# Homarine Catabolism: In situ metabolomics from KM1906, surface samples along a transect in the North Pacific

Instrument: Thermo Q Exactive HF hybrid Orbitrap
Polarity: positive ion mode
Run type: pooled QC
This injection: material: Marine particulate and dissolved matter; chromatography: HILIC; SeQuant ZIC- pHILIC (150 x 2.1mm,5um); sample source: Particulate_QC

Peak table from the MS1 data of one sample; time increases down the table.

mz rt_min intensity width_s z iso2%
248.170 14.76 3.6e4 26 - -
73.533 14.78 1.1e5 12 - -
396.971 14.78 3.2e4 7 - -
180.073 14.78 3.1e4 6 - -
114.956 14.80 8.6e4 23 - -
240.957 14.80 5.2e4 22 - -
105.045 14.80 4.1e4 57 - -
157.134 14.80 3.1e4 12 - -
339.265 14.80 3.0e4 16 - -
86.061 14.83 9.5e4 7 - -
119.090 14.83 8.4e4 73 - -
102.536 14.83 3.7e4 15 - -
114.559 14.84 1.6e5 92 - -
357.972 14.84 4.3e4 31 - -
77.039 14.84 3.9e4 19 - -
123.396 14.84 3.1e4 12 - -
379.939 14.86 3.8e4 8 - -
211.097 14.86 3.3e4 7 - -
138.055 14.87 7.2e4 51 - -
216.006 14.89 3.2e4 14 - -
181.012 14.89 3.1e4 6 - -
125.020 14.90 7.7e4 68 - -
101.028 14.90 3.4e4 32 - -
73.532 14.92 1.1e5 18 - -
120.056 14.92 3.8e4 32 - -
474.966 14.92 3.4e4 18 - -
106.038 14.92 3.2e4 44 - -
262.035 14.92 3.2e4 8 - -
375.117 14.92 3.0e4 12 - -
60.058 14.93 2.2e5 13 - -
195.025 14.95 9.1e4 41 - -
142.123 14.95 3.4e4 38 - -
436.880 14.95 3.2e4 7 - -
343.155 14.96 4.2e4 7 - -
336.326 14.96 3.9e4 11 - -
341.995 14.96 3.5e4 100 - -
167.013 14.96 3.0e4 4 - -
99.988 14.96 3.0e4 65 - -
116.989 14.98 3.2e4 24 - -
339.265 14.98 3.2e4 14 - -
118.123 14.99 4.3e4 162 - -
67.042 14.99 3.0e4 9 - -
261.997 15.01 3.1e4 6 - -
91.030 15.04 5.7e4 35 - -
470.902 15.04 3.0e4 42 - -
143.030 15.05 1.1e5 37 - -
442.884 15.07 3.3e4 21 - -
199.054 15.07 3.1e4 12 - -
211.097 15.07 3.0e4 6 - -
165.064 15.08 9.9e4 46 - -
424.264 15.08 3.3e4 28 - -
141.014 15.10 3.7e4 64 - -
100.087 15.10 3.2e4 21 - -
297.049 15.11 3.2e4 8 - -
140.067 15.13 3.4e4 9 - -
175.990 15.13 3.1e4 9 - -
143.004 15.16 4.2e4 77 - -
223.987 15.17 3.6e4 9 - -
167.013 15.19 3.9e4 26 - -
60.058 15.20 1.8e5 26 - -
181.048 15.20 5.0e4 12 - -
141.074 15.20 3.9e4 24 - -
344.916 15.20 3.1e4 24 - -
306.975 15.20 3.1e4 13 - -
141.006 15.22 7.5e4 42 - -
115.558 15.22 3.4e4 17 - -
142.002 15.23 7.2e4 45 - -
83.018 15.23 6.7e4 30 - -
227.250 15.23 3.5e4 18 - -
205.086 15.23 3.1e4 11 - -
353.936 15.25 4.0e4 13 - -
83.039 15.25 3.9e4 8 - -
140.067 15.25 3.1e4 16 - -
241.943 15.31 4.8e4 89 - -
236.074 15.31 4.0e4 36 - -
308.091 15.31 3.5e4 11 - -
114.956 15.33 1.0e5 36 - -
93.022 15.33 9.8e4 64 - -
354.099 15.33 4.3e4 69 - -
94.066 15.36 9.2e4 15 - -
131.118 15.36 3.4e4 20 - -
73.532 15.37 1.1e5 12 - -
227.254 15.37 5.3e4 80 - -
73.066 15.39 3.8e4 39 - -
109.102 15.39 3.5e4 41 - -
77.039 15.40 4.0e4 21 - -
251.985 15.40 3.2e4 25 - -
105.034 15.42 3.6e4 40 - -
101.026 15.43 1.5e5 4 - -
450.948 15.43 3.7e4 19 - -
86.061 15.45 1.1e5 37 - -
138.055 15.45 5.1e4 26 - -
91.030 15.45 4.8e4 116 - -
263.150 15.46 3.8e4 9 - -
223.987 15.46 3.1e4 15 - -
145.109 15.46 3.0e4 42 - -
96.056 15.49 3.9e4 32 - -
475.963 15.51 4.0e4 7 - -
424.264 15.51 4.0e4 46 - -
183.034 15.51 3.7e4 61 - -
205.155 15.53 4.1e4 22 - -
77.039 15.53 3.6e4 5 - -
199.054 15.53 3.6e4 10 - -
101.028 15.54 3.5e4 10 - -
73.532 15.56 1.1e5 18 - -
352.981 15.56 3.3e4 17 - -
353.937 15.59 3.4e4 19 - -
171.138 15.59 3.1e4 13 - -
125.020 15.63 8.4e4 13 - -
116.071 15.63 6.0e4 26 - -
126.035 15.63 4.0e4 81 - -
167.013 15.63 3.1e4 17 - -
83.018 15.65 5.4e4 61 - -
77.039 15.66 4.0e4 5 - -
208.128 15.69 3.2e4 18 - -
247.961 15.71 3.7e4 15 - -
158.154 15.72 8.5e4 398 - -
73.532 15.74 8.0e4 5 - -
133.097 15.74 7.7e4 21 - -
106.087 15.74 6.4e4 95 - -
119.036 15.74 4.2e4 80 - -
190.163 15.75 5.3e4 10 - -
181.048 15.75 3.9e4 24 - -
475.962 15.75 3.5e4 8 - -
157.134 15.75 3.4e4 10 - -
360.181 15.75 3.4e4 11 - -
102.536 15.77 3.4e4 10 - -
165.064 15.79 8.7e4 32 - -
144.139 15.79 3.9e4 97 - -
153.091 15.79 3.7e4 13 - -
142.002 15.80 8.4e4 27 - -
95.546 15.80 6.2e4 45 - -
261.006 15.80 3.7e4 16 - -
81.521 15.80 3.1e4 6 - -
101.028 15.83 5.0e4 28 - -
239.985 15.83 4.1e4 33 - -
145.108 15.85 3.4e4 5 - -
106.038 15.85 3.1e4 40 - -
122.097 15.86 3.3e4 14 - -
73.533 15.92 1.1e5 64 - -
211.097 15.92 3.8e4 15 - -
387.217 15.92 3.4e4 18 - -
229.199 15.92 3.1e4 19 - -
95.061 15.94 1.0e5 20 - -
97.040 15.94 9.3e4 17 - -
132.966 15.95 9.7e4 48 - -
96.056 15.95 6.5e4 14 - -
120.056 15.95 6.1e4 11 - -
142.048 15.95 4.4e4 23 - -
360.181 15.95 3.3e4 12 - -
159.008 15.95 3.1e4 7 - -
137.057 15.97 4.2e4 15 - -
183.033 15.97 3.4e4 22 - -
108.045 15.97 3.1e4 4 - -
343.154 15.98 4.0e4 16 - -
130.933 16.01 1.1e5 83 - -
125.020 16.01 8.7e4 60 - -
160.023 16.01 3.9e4 17 - -
312.041 16.01 3.8e4 10 - -
375.116 16.01 3.7e4 5 - -
89.060 16.01 3.2e4 43 - -
100.040 16.01 3.2e4 12 - -
216.095 16.03 5.4e4 35 - -
140.067 16.06 3.9e4 39 - -
230.140 16.06 3.8e4 33 - -
316.000 16.06 3.1e4 6 - -
327.994 16.06 3.1e4 5 - -
207.073 16.07 7.9e4 12 - -
115.123 16.07 6.8e4 129 - -
297.049 16.09 5.3e4 138 - -
357.972 16.11 3.4e4 7 - -
145.028 16.12 3.2e4 5 - -
153.033 16.14 3.0e4 22 - -
220.647 16.17 8.1e4 27 - -
228.233 16.17 3.9e4 74 - -
440.287 16.17 3.5e4 25 - -
99.067 16.18 4.1e4 133 - -
67.042 16.18 3.2e4 14 - -
113.071 16.18 3.1e4 15 - -
227.256 16.21 4.2e4 9 - -
121.966 16.23 3.0e4 13 - -
101.028 16.26 4.5e4 12 - -
183.036 16.27 5.0e4 24 - -
499.952 16.27 3.4e4 16 - -
89.108 16.27 3.1e4 11 - -
341.104 16.29 4.6e4 40 - -
229.200 16.30 3.5e4 25 - -
151.097 16.32 3.3e4 8 - -
167.013 16.33 3.9e4 92 - -
189.135 16.33 3.3e4 24 - -
105.074 16.33 3.2e4 74 - -
501.914 16.35 4.1e4 7 - -
242.996 16.35 3.3e4 10 - -
227.259 16.38 4.2e4 6 - -
77.039 16.39 4.5e4 48 - -
241.155 16.39 4.4e4 115 - -
106.038 16.39 4.4e4 36 - -
179.054 16.39 3.7e4 50 - -
215.164 16.39 3.3e4 33 - -
103.051 16.41 1.4e5 99 - -
89.108 16.41 3.1e4 25 - -
101.028 16.42 5.6e4 15 - -
102.536 16.44 5.1e4 7 - -
392.288 16.44 4.3e4 74 - -
175.990 16.44 3.8e4 41 - -
137.056 16.45 3.0e4 10 - -
132.966 16.47 1.2e5 43 - -
172.153 16.47 3.2e4 27 - -
199.181 16.48 5.6e4 79 - -
141.014 16.48 4.8e4 12 - -
159.062 16.48 4.4e4 33 - -
171.138 16.48 3.8e4 93 - -
188.924 16.50 3.8e4 21 - -
262.050 16.51 3.9e4 84 - -
438.998 16.51 3.6e4 44 - -
260.009 16.51 3.2e4 9 - -
105.074 16.51 3.2e4 36 - -
272.970 16.53 3.1e4 6 - -
141.091 16.54 3.6e4 18 - -
101.028 16.56 4.8e4 11 - -
203.007 16.57 4.2e4 56 - -
164.137 16.57 3.2e4 12 - -
370.991 16.59 3.3e4 34 - -
73.066 16.60 3.9e4 81 - -
271.275 16.62 5.4e4 114 - -
114.559 16.63 1.3e5 28 - -
501.915 16.63 4.6e4 27 - -
181.048 16.63 4.3e4 14 - -
122.097 16.63 3.1e4 11 - -
167.123 16.65 5.8e4 26 - -
261.006 16.65 4.3e4 22 - -
111.081 16.65 3.4e4 7 - -
201.002 16.65 3.2e4 45 - -
161.129 16.66 5.0e4 25 - -
290.269 16.66 3.7e4 99 - -
350.017 16.66 3.4e4 34 - -
151.097 16.66 3.3e4 14 - -
70.066 16.68 1.2e5 22 - -
95.061 16.68 1.2e5 13 - -
97.040 16.68 1.0e5 24 - -
85.052 16.68 8.1e4 12 - -
120.056 16.68 7.4e4 4 - -
96.056 16.68 6.1e4 6 - -
111.056 16.68 5.8e4 20 - -
142.048 16.68 4.6e4 43 - -
95.050 16.69 2.0e5 64 - -
336.326 16.69 4.7e4 40 - -
278.995 16.69 3.3e4 17 - -
216.095 16.71 6.9e4 35 - -
110.072 16.71 5.1e4 16 - -
95.546 16.71 4.6e4 35 - -
98.097 16.71 3.8e4 23 - -
128.107 16.71 3.4e4 11 - -
211.097 16.71 3.2e4 26 - -
116.107 16.72 9.1e4 122 - -
336.123 16.72 6.5e4 9 - -
84.056 16.72 4.8e4 19 - -
186.961 16.72 3.7e4 19 - -
142.123 16.74 3.9e4 69 - -
183.036 16.75 3.6e4 24 - -
439.995 16.75 3.1e4 16 - -
159.008 16.75 3.0e4 34 - -
269.035 16.77 1.5e5 125 - -
313.144 16.77 1.1e5 235 - -
124.004 16.77 8.1e4 61 - -
184.075 16.77 4.3e4 5 - -
126.067 16.77 4.1e4 23 - -
85.077 16.77 3.7e4 18 - -
544.940 16.77 3.2e4 16 - -
339.346 16.78 1.8e5 247 - -
142.002 16.78 1.0e5 80 - -
228.019 16.78 3.1e4 14 - -
542.941 16.80 4.2e4 71 - -
126.035 16.80 3.9e4 32 - -
80.980 16.80 3.8e4 24 - -
227.257 16.80 3.6e4 10 - -
102.536 16.80 3.3e4 6 - -
167.107 16.80 3.1e4 17 - -
198.149 16.80 3.0e4 4 - -
102.092 16.81 1.3e5 207 - -
243.017 16.81 3.6e4 10 - -
98.985 16.81 3.5e4 14 - -
367.094 16.83 9.7e4 4 - -
348.967 16.83 6.8e4 6 - -
309.041 16.83 6.1e4 6 - -
77.039 16.83 5.7e4 29 - -
314.147 16.83 4.7e4 8 - -
143.003 16.83 4.1e4 39 - -
343.154 16.84 4.9e4 27 - -
101.028 16.84 4.6e4 22 - -
95.050 16.86 2.0e5 10 - -
212.986 16.87 8.8e4 38 - -
83.038 16.87 5.8e4 9 - -
394.007 16.87 3.4e4 11 - -
324.077 16.89 6.9e4 21 - -
251.985 16.89 4.1e4 54 - -
212.938 16.89 3.8e4 83 - -
499.952 16.89 3.2e4 15 - -
227.261 16.90 4.4e4 34 - -
179.054 16.92 3.3e4 14 - -
171.102 16.92 3.0e4 16 - -
99.056 16.94 4.9e4 46 - -
310.165 16.94 4.8e4 21 - -
329.964 16.94 3.6e4 18 - -
212.165 16.94 3.5e4 14 - -
186.961 16.94 3.3e4 7 - -
74.061 16.95 1.0e5 284 - -
64.017 16.95 5.8e4 63 - -
190.050 16.95 4.6e4 67 - -
157.134 16.95 3.2e4 60 - -
140.021 16.97 1.7e5 91 - -
160.181 16.98 3.7e4 34 - -
375.117 16.98 3.1e4 18 - -
424.264 17.00 4.1e4 51 - -
416.979 17.00 3.7e4 42 - -
229.950 17.00 3.5e4 32 - -
234.186 17.00 3.5e4 8 - -
144.139 17.00 3.4e4 36 - -
100.040 17.00 3.4e4 8 - -
116.989 17.01 5.2e4 125 - -
544.939 17.01 3.5e4 6 - -
151.097 17.01 3.5e4 13 - -
218.003 17.03 3.6e4 19 - -
229.199 17.04 3.5e4 46 - -
89.060 17.04 3.4e4 15 - -
142.123 17.06 3.6e4 25 - -
260.009 17.06 3.5e4 10 - -
105.045 17.07 4.2e4 14 - -
254.999 17.13 4.0e4 28 - -
503.914 17.15 4.1e4 16 - -
274.274 17.15 3.7e4 42 - -
242.996 17.15 3.2e4 25 - -
96.958 17.16 1.2e5 62 - -
97.077 17.16 4.5e4 66 - -
85.077 17.16 4.1e4 5 - -
113.071 17.18 3.9e4 8 - -
88.051 17.18 3.5e4 55 - -
251.985 17.19 3.7e4 13 - -
412.948 17.19 3.5e4 5 - -
100.040 17.19 3.3e4 11 - -
101.060 17.19 3.2e4 41 - -
267.977 17.19 3.1e4 16 - -
216.095 17.21 6.2e4 8 - -
498.917 17.21 3.1e4 34 - -
394.007 17.22 3.9e4 24 - -
171.102 17.22 3.9e4 7 - -
175.990 17.22 3.5e4 12 - -
312.041 17.22 3.2e4 14 - -
95.050 17.24 2.3e5 25 - -
107.071 17.24 5.2e4 110 - -
101.985 17.25 1.2e5 342 - -
398.969 17.25 3.6e4 12 - -
98.985 17.25 3.3e4 20 - -
234.185 17.25 3.2e4 10 - -
211.097 17.28 3.9e4 25 - -
122.687 17.28 3.2e4 20 - -
227.264 17.30 4.9e4 46 - -
384.078 17.30 3.2e4 5 - -
168.596 17.31 7.1e4 31 - -
142.048 17.33 4.5e4 17 - -
203.007 17.33 3.6e4 58 - -
99.988 17.36 4.1e4 18 - -
183.034 17.36 4.1e4 101 - -
208.967 17.36 3.3e4 26 - -
77.039 17.37 5.6e4 19 - -
95.050 17.39 1.9e5 5 - -
183.036 17.39 3.4e4 6 - -
184.075 17.39 3.3e4 17 - -
284.295 17.39 3.2e4 19 - -
439.996 17.40 4.3e4 34 - -
73.533 17.42 1.3e5 35 - -
188.924 17.42 4.1e4 47 - -
240.142 17.42 3.8e4 12 - -
85.077 17.45 3.2e4 5 - -
260.009 17.48 3.7e4 14 - -
87.056 17.48 3.3e4 26 - -
130.086 17.49 1.7e5 29 - -
101.028 17.49 5.4e4 35 - -
210.109 17.49 4.4e4 26 - -
118.123 17.49 4.2e4 43 - -
143.040 17.49 3.4e4 38 - -
314.147 17.49 3.1e4 6 - -
169.122 17.52 3.1e4 12 - -
142.996 17.52 3.0e4 38 - -
142.002 17.54 1.1e5 20 - -
140.021 17.57 1.8e5 51 - -
191.957 17.57 3.8e4 91 - -
500.949 17.57 3.4e4 13 - -
139.112 17.57 3.2e4 10 - -
544.939 17.57 3.0e4 19 - -
84.081 17.58 8.8e4 25 - -
124.004 17.58 6.5e4 66 - -
383.400 17.58 4.5e4 29 - -
229.950 17.58 3.8e4 19 - -
370.991 17.58 3.2e4 18 - -
208.967 17.58 3.2e4 5 - -
216.095 17.60 6.9e4 8 - -
229.199 17.60 4.6e4 14 - -
394.007 17.60 3.4e4 11 - -
145.028 17.60 3.3e4 14 - -
